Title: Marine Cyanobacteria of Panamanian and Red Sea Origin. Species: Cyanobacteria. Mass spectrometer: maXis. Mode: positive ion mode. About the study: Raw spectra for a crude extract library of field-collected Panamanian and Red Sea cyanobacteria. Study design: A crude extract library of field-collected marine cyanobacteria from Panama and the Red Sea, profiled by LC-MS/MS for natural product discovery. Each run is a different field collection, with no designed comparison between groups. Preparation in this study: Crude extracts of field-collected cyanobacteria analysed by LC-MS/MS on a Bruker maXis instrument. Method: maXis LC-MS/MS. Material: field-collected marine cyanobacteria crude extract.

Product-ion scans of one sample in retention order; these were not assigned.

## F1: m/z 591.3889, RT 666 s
strong (>30%): 355.070 588.513 591.389
medium (5-30%): 221.084 239.093 266.999 281.053 285.012 299.062 356.073 357.063 479.263 589.385 589.513

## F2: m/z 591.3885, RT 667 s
strong (>30%): 588.509 591.386
medium (5-30%): 355.068 356.068 367.136 479.261 589.510
weak (<5%): 245.221 285.007 313.274 339.289 357.063 415.024 589.403

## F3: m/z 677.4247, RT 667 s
strong (>30%): 677.423
medium (5-30%): 279.087 393.150 394.152 444.364 505.278 565.289 617.398 618.407 674.457 675.428 675.480
weak (<5%): 506.289 591.265

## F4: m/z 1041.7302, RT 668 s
strong (>30%): 591.389 1041.729
medium (5-30%): 477.320 479.252 592.387 593.402 1038.759
weak (<5%): 176.102 425.297 509.448 537.392 564.357 586.412 783.331

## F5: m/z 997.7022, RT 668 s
strong (>30%): 997.702
medium (5-30%): 209.055 236.170 364.294 477.322 481.272 537.402 538.397 546.386 547.369 591.399 640.226 993.750 994.773

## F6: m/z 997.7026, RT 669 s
strong (>30%): 997.698
medium (5-30%): 477.324 546.383 995.645
weak (<5%): 481.265 533.450 538.400 545.503 548.378 557.277 563.354 992.749 993.755 994.754

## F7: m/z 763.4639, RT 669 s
strong (>30%): 760.497 761.669 763.457
medium (5-30%): 259.097 406.332 500.388 531.292 588.350 643.413 700.461 703.446 759.593 760.599 761.502

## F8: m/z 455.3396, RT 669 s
strong (>30%): 153.054 171.064 283.190
medium (5-30%): 154.059 455.334
weak (<5%): 97.061 125.062 155.066 165.130 172.068 223.246 284.192 437.330 453.231

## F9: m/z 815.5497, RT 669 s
strong (>30%): 815.546
medium (5-30%): 184.075 326.174 355.060 372.187 380.324 390.196 429.098 430.088 477.310 696.441 758.488 771.522 797.538

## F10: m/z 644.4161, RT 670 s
strong (>30%): 644.412
medium (5-30%): 223.096 234.148 262.145 280.154 391.209 472.268 532.288 534.302 584.389 585.396 586.403 641.449 642.448

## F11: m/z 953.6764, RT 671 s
strong (>30%): 953.674
medium (5-30%): 477.317 951.624
weak (<5%): 137.101 197.222 459.406 497.354 537.423 558.428 882.682 949.545 949.721 950.725 951.714

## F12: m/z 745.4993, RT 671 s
strong (>30%): 685.472 745.494
medium (5-30%): 121.103 295.167 379.223 397.253 406.323 492.359 551.364 625.448 663.503 686.480 741.634 743.493

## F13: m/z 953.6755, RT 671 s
strong (>30%): 953.674
medium (5-30%): 477.316 949.721
weak (<5%): 145.100 461.324 478.313 513.357 558.390 561.370 702.458 948.716 949.508 950.706 951.618

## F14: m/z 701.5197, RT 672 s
strong (>30%): 701.517
medium (5-30%): 140.034 233.183 266.283 284.294 420.224 489.376 528.506 588.435 589.442 687.477 697.571 698.566 699.534

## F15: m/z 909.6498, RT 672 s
strong (>30%): 909.648
medium (5-30%): 477.326 495.327 907.595
weak (<5%): 348.233 420.242 455.338 560.394 731.544 905.542 905.694 906.549 906.715 907.507

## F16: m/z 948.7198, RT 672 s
strong (>30%): 948.719
medium (5-30%): 133.086 134.089 177.114 236.131 477.311 591.407 650.249 773.467 779.426 931.705 945.590 946.602 946.695

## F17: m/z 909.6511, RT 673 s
strong (>30%): 909.649
medium (5-30%): 905.696 906.587
weak (<5%): 136.060 153.052 284.267 319.229 368.207 477.317 478.323 550.244 906.699 907.608 907.697

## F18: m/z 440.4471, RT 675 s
strong (>30%): 440.445
medium (5-30%): 109.104 129.070 132.101 135.115 138.821 176.995 179.110 187.092 195.083 215.079 227.180 405.421 411.353

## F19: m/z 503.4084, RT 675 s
strong (>30%): 503.407
medium (5-30%): 190.840 201.061 227.267 455.348 500.444 501.299 501.376 501.408

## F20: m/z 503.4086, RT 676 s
strong (>30%): 503.406
medium (5-30%): 201.060 226.030 500.915 501.303 501.375
weak (<5%): 95.087 121.103 137.045 153.054 188.061 206.109 439.298 463.974

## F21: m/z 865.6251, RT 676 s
strong (>30%): 477.319 865.620
medium (5-30%): 411.346 478.320 862.659 863.571
weak (<5%): 153.053 171.064 181.085 500.403 513.370 592.263 593.274 861.672

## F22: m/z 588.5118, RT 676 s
strong (>30%): 588.509
medium (5-30%): 165.125 177.090 193.119 295.188 305.243 341.230 367.242 413.294 479.263 485.346 486.346 586.413 586.492

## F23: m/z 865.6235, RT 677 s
strong (>30%): 477.318 865.622
medium (5-30%): 478.322 862.676
weak (<5%): 89.061 173.051 247.010 299.065 474.363 632.382 861.671 862.595 863.471 863.542

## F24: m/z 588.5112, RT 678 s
strong (>30%): 588.510
medium (5-30%): 177.089 178.094 193.124 253.140 305.244 367.237 413.290 455.334 485.337 586.402 586.484
weak (<5%): 265.175 271.216

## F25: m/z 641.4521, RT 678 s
strong (>30%): 477.315 641.445
medium (5-30%): 232.136 234.144 262.141 280.156 312.155 317.177 425.284 529.331 584.393 586.406 638.473 639.512

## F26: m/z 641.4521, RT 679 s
strong (>30%): 477.321 641.448
medium (5-30%): 153.056 234.153 269.152 280.155 317.184 364.262 365.193 424.279 478.317 578.464 579.455 586.404

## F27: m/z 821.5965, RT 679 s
strong (>30%): 821.594
medium (5-30%): 339.285 380.314 429.240 539.291 817.546 817.643 818.519 818.621 819.565
weak (<5%): 381.317 739.645 804.625 818.711

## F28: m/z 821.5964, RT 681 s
strong (>30%): 821.596
medium (5-30%): 429.239 430.244 819.562
weak (<5%): 245.229 313.276 351.189 413.269 414.178 431.238 539.296 738.642 817.551 817.650

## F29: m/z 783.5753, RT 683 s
strong (>30%): 391.282 393.297 413.265 414.269
medium (5-30%): 301.139 392.285 394.300 415.270
weak (<5%): 149.024 189.015 279.153 395.305 502.415 781.587

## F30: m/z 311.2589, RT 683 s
strong (>30%): 311.255
medium (5-30%): 97.100 137.108 137.131 139.109 149.137 154.133 237.218

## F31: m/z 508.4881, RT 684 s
strong (>30%): 508.487
medium (5-30%): 122.096 413.260 506.471
weak (<5%): 105.067 149.025 194.018 207.225 237.219 268.270 312.271 326.289 473.442 492.476

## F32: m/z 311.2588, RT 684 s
strong (>30%): 311.260
medium (5-30%): 93.072 97.101 102.093 207.176 219.205 237.220 273.316 280.701 293.281 309.130

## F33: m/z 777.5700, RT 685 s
strong (>30%): 391.282 413.267
medium (5-30%): 301.141 311.259 392.284 414.270 777.572
weak (<5%): 279.158 406.326 613.481 775.700

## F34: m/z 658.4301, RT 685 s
strong (>30%): 658.428
medium (5-30%): 228.137 246.150 256.131 265.140 274.146 292.154 293.159 426.261 486.282 598.408
weak (<5%): 314.142 374.155 487.284

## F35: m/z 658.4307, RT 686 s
strong (>30%): 658.429
medium (5-30%): 228.137 246.149 256.133 274.144 292.156 426.265 486.283 538.386 598.406 599.412
weak (<5%): 310.166 487.287 546.306

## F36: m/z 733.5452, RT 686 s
strong (>30%): 472.362 500.394 733.544
medium (5-30%): 236.149 292.157 380.315 454.355 473.367 482.385 501.395 645.507 731.499
weak (<5%): 381.320 439.391

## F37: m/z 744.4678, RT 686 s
strong (>30%): 744.466
medium (5-30%): 254.155 272.166 300.158 318.170 336.183 379.221 380.230 491.349 512.302 625.450 663.499 684.446 685.472

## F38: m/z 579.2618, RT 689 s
strong (>30%): 503.244 579.260
medium (5-30%): 420.228 421.239 488.224 504.250 507.274 535.271 536.273 551.262 565.417 577.382
weak (<5%): 475.250 478.249

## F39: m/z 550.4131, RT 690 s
strong (>30%): 202.123 248.128 266.138 378.264
medium (5-30%): 157.100 161.132 175.112 175.147 197.129 220.132 221.116 225.122 249.130 267.139

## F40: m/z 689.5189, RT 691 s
strong (>30%): 689.517
medium (5-30%): 338.338 430.085 433.226 447.346 458.382 476.391 685.581 686.464 686.514 686.575 687.395 687.464 687.589

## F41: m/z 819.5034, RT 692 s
strong (>30%): 486.353 517.276 819.503
medium (5-30%): 161.132 487.356 495.298 518.281 543.290 544.298 816.580
weak (<5%): 334.257 340.291 380.310 781.234

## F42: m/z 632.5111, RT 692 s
strong (>30%): 325.235 632.508
medium (5-30%): 133.098 139.039 159.115 211.151 267.204 353.268 480.477 597.489 614.501 615.489 629.430 630.524

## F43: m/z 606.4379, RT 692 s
strong (>30%): 276.160 606.436
medium (5-30%): 172.113 217.122 235.128 258.155 277.165 294.173 322.165 323.162 336.181 603.467 604.454 604.490

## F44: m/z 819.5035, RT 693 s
strong (>30%): 819.499
medium (5-30%): 243.082 333.241 486.353 517.275 518.281 543.294 737.652
weak (<5%): 149.130 374.226 377.195 544.290 545.298 817.564

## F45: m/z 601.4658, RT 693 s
strong (>30%): 601.464
medium (5-30%): 221.156 276.163 598.453 599.411
weak (<5%): 109.101 124.080 165.128 198.137 232.141 258.152 575.414 581.483 598.336

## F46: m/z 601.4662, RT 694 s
strong (>30%): 601.465
medium (5-30%): 599.419
weak (<5%): 109.063 173.139 187.149 261.115 276.157 291.203 336.174 458.477 582.400 598.466 598.537 599.290

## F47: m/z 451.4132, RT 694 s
strong (>30%): 451.411
medium (5-30%): 95.087 109.120 147.119 163.148 306.818 321.135 347.705 375.397 413.273 449.390
weak (<5%): 155.112 157.104 449.297

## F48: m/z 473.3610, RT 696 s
strong (>30%): 473.360
medium (5-30%): 165.090 195.099 470.389 470.475 471.335
weak (<5%): 136.064 164.092 189.131 470.321 471.474

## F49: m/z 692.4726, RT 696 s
strong (>30%): 692.471
medium (5-30%): 116.073 182.080 228.082 256.148 284.151 450.276 458.379 498.338 520.320 521.331 632.448 633.443 689.498

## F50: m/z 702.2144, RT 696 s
strong (>30%): 223.062 285.010 299.064 355.071 371.102 373.097 445.121 446.122 698.599
medium (5-30%): 341.019 356.070 372.105 429.091 699.590

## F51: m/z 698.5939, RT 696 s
strong (>30%): 225.044 236.148 299.063 355.073 359.031 371.101 445.121 695.594 698.595
medium (5-30%): 223.067 285.005 372.102 429.090 460.363

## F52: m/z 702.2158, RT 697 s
strong (>30%): 223.064 266.997 281.052 285.010 299.063 355.069 356.072 359.032 371.101 372.104 429.088 445.120 446.119 699.594

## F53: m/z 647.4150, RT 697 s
strong (>30%): 235.133 647.414
medium (5-30%): 165.131 236.139 263.127 281.139 475.263 535.282 587.394 589.412 644.453 644.551 645.489 645.541

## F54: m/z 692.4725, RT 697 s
strong (>30%): 692.471
medium (5-30%): 129.102 228.088 284.151 423.202 458.385 520.327 580.348 632.445 633.441 689.526
weak (<5%): 246.103 367.141 476.331

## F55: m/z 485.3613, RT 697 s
strong (>30%): 485.363
medium (5-30%): 482.357 482.472 483.365 483.475
weak (<5%): 119.087 121.064 149.061 185.080 213.075 249.260 307.206 423.327 460.691

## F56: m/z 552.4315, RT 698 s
strong (>30%): 550.629
medium (5-30%): 109.099 147.116 183.117 189.161 197.130 203.181 255.212 298.348 458.350 507.393 536.459 549.475 550.415

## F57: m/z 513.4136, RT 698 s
strong (>30%): 513.413
medium (5-30%): 511.360
weak (<5%): 142.144 149.138 237.223 257.242 407.720 475.262 475.418 494.466 497.256 510.493 511.497 511.831

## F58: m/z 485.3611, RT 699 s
strong (>30%): 485.361
medium (5-30%): 482.472 483.338 483.378 483.475
weak (<5%): 107.071 108.086 161.055 179.063 214.121 379.427 413.406 423.329 467.899

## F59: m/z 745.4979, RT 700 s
strong (>30%): 745.496
medium (5-30%): 277.156 379.226 406.332 408.347 491.346 564.477 573.352 663.499 664.504 685.471 741.628 742.621 743.585

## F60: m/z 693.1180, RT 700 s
strong (>30%): 693.118
medium (5-30%): 116.071 129.101 147.113 223.063 350.276 458.376 459.378 580.351 655.119 690.438 690.541 691.454 691.597

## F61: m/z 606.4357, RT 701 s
strong (>30%): 606.437
medium (5-30%): 122.097 146.118 172.108 280.120 322.168 409.267 434.283 494.305 591.540 603.404 603.482 603.524 604.510

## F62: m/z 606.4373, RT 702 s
strong (>30%): 276.156 322.168 606.436
medium (5-30%): 139.035 146.118 175.113 281.131 304.158 323.172 434.290 494.307 495.309 590.551 604.419

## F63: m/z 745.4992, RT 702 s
strong (>30%): 745.495
medium (5-30%): 164.051 249.158 295.164 310.312 379.226 406.334 491.342 529.353 563.466 572.521 663.496 685.472 743.554

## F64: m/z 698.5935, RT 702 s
strong (>30%): 223.064 281.050 355.069 371.101 429.088 445.120 696.113 698.591
medium (5-30%): 225.044 266.999 285.009 299.061 359.030 695.117

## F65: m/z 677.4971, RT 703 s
strong (>30%): 677.497
medium (5-30%): 237.079 239.091 279.084 674.195 674.463 675.204 675.460
weak (<5%): 187.072 205.086 221.077 233.081 505.284 565.300

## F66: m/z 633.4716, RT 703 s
strong (>30%): 633.470
medium (5-30%): 146.118 153.089 223.145 269.149 352.126 577.459 630.526 631.446 631.488
weak (<5%): 351.121 379.303 532.491 560.250

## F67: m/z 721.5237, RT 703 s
strong (>30%): 721.522
medium (5-30%): 380.312 411.359 488.359 491.342 663.499 719.473
weak (<5%): 237.226 460.395 474.385 486.350 717.558 718.552 719.461

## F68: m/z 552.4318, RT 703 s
strong (>30%): 550.629 552.428
medium (5-30%): 145.101 160.124 161.136 169.100 171.119 187.111 197.131 205.159 209.133 361.255 445.380 524.432

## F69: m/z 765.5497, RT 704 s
strong (>30%): 763.641 765.544
medium (5-30%): 259.094 283.118 284.117 357.055 408.343 500.393 761.594 761.679 762.500 762.622 762.672 763.468

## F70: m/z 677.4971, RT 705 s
strong (>30%): 677.497
medium (5-30%): 193.085 239.091 674.458 675.466
weak (<5%): 116.073 215.070 221.083 233.083 261.078 279.086 289.141 450.213 675.191

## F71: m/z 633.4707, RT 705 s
strong (>30%): 561.286 633.470
medium (5-30%): 562.288 563.301
weak (<5%): 460.230 461.229 466.321 564.304 630.415 630.527 631.413 631.449 631.506 631.540

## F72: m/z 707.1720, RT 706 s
strong (>30%): 472.364 474.380 707.170
medium (5-30%): 223.064 236.150 357.069 371.102 372.101 373.100 447.118 454.353 456.367 473.365 475.382

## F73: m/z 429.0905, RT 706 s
strong (>30%): 107.085 175.112 213.166 426.364 427.364
medium (5-30%): 105.072 133.096 145.101 147.115 215.146 237.154 393.351 427.291 427.407

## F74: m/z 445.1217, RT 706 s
strong (>30%): 149.044 225.042 341.018 359.028 360.028 429.089 430.088
medium (5-30%): 147.066 207.031 324.989 342.017 361.026 431.087 445.121

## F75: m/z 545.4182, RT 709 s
strong (>30%): 545.417
medium (5-30%): 142.058 155.063 419.279 542.424 543.389
weak (<5%): 105.061 148.076 195.120 280.307 293.134 301.211 542.476 543.457

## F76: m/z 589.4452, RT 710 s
strong (>30%): 589.445
medium (5-30%): 186.091 503.242
weak (<5%): 156.078 167.071 195.064 213.075 231.095 479.262 533.377 549.287 586.482 587.383 587.534

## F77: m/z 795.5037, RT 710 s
strong (>30%): 795.501
medium (5-30%): 491.266 493.276 494.278 543.293 545.304 793.506
weak (<5%): 146.118 233.192 382.336 791.596 792.512 793.590 793.658

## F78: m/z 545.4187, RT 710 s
strong (>30%): 545.417
medium (5-30%): 293.136 419.281 542.415 542.486 543.499
weak (<5%): 124.086 142.059 205.091 266.209 333.173 420.281 543.389 543.433

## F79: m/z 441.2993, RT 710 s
strong (>30%): 441.298
medium (5-30%): 149.046 223.070 225.042 281.049 341.022 359.033 429.092
weak (<5%): 145.090 147.066 167.055 423.361 426.397 439.444

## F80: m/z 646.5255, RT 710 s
strong (>30%): 646.520
medium (5-30%): 146.110 321.243 338.267 339.255 353.264 356.270 374.288 494.485 512.507 628.510 643.423 643.469 644.535

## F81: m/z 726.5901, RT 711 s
strong (>30%): 488.358 726.589
medium (5-30%): 236.149 252.143 290.285 311.257 470.346 472.360 489.363 490.372 584.485 723.144 724.144 724.596

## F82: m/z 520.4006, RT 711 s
strong (>30%): 520.400
medium (5-30%): 149.098 191.105 208.060 209.121 250.145 271.153 278.143 296.148 397.299 517.438
weak (<5%): 190.120 208.132 408.282

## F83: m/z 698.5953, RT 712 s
strong (>30%): 236.150 698.594
medium (5-30%): 223.063 225.045 285.011 299.065 355.071 371.100 429.087 445.120 456.366 460.362 474.379 475.383

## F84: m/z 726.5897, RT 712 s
strong (>30%): 488.358 724.603 726.587
medium (5-30%): 118.087 236.149 252.144 460.363 470.353 472.364 489.363 490.374 584.491 722.525 723.644

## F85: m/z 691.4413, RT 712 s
strong (>30%): 691.440
medium (5-30%): 177.089 205.085 233.080 251.091 252.093 519.296 579.317 631.417 688.474 689.491
weak (<5%): 269.103 520.297 632.423

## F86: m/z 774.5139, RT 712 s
strong (>30%): 772.495 774.513
medium (5-30%): 236.150 260.161 277.108 288.159 295.117 306.173 311.264 332.151 334.164 352.173 602.366 714.486

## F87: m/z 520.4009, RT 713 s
strong (>30%): 250.143 520.399
medium (5-30%): 149.096 190.128 191.108 208.131 232.136 251.147 271.156 278.138 296.153 517.374 518.465
weak (<5%): 147.123

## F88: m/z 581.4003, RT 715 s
strong (>30%): 581.396
medium (5-30%): 121.100 131.082 133.066 145.101 147.078 155.083 157.101 159.117 161.132 183.116 185.134 203.142 217.159

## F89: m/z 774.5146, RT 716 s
strong (>30%): 774.511
medium (5-30%): 270.150 277.108 288.162 306.170 311.257 316.151 334.164 542.346 602.359 654.467 714.488 771.609 772.497

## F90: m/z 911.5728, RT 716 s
strong (>30%): 911.568
medium (5-30%): 259.164 415.175 471.236 527.300 657.344 749.422
weak (<5%): 311.258 312.256 658.355 693.360 731.415 805.479 907.583

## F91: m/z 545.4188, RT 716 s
strong (>30%): 545.415
medium (5-30%): 195.123 206.190 210.184 227.215 419.277 542.485 543.388 543.462 543.471
weak (<5%): 142.058 290.247 542.409 543.353
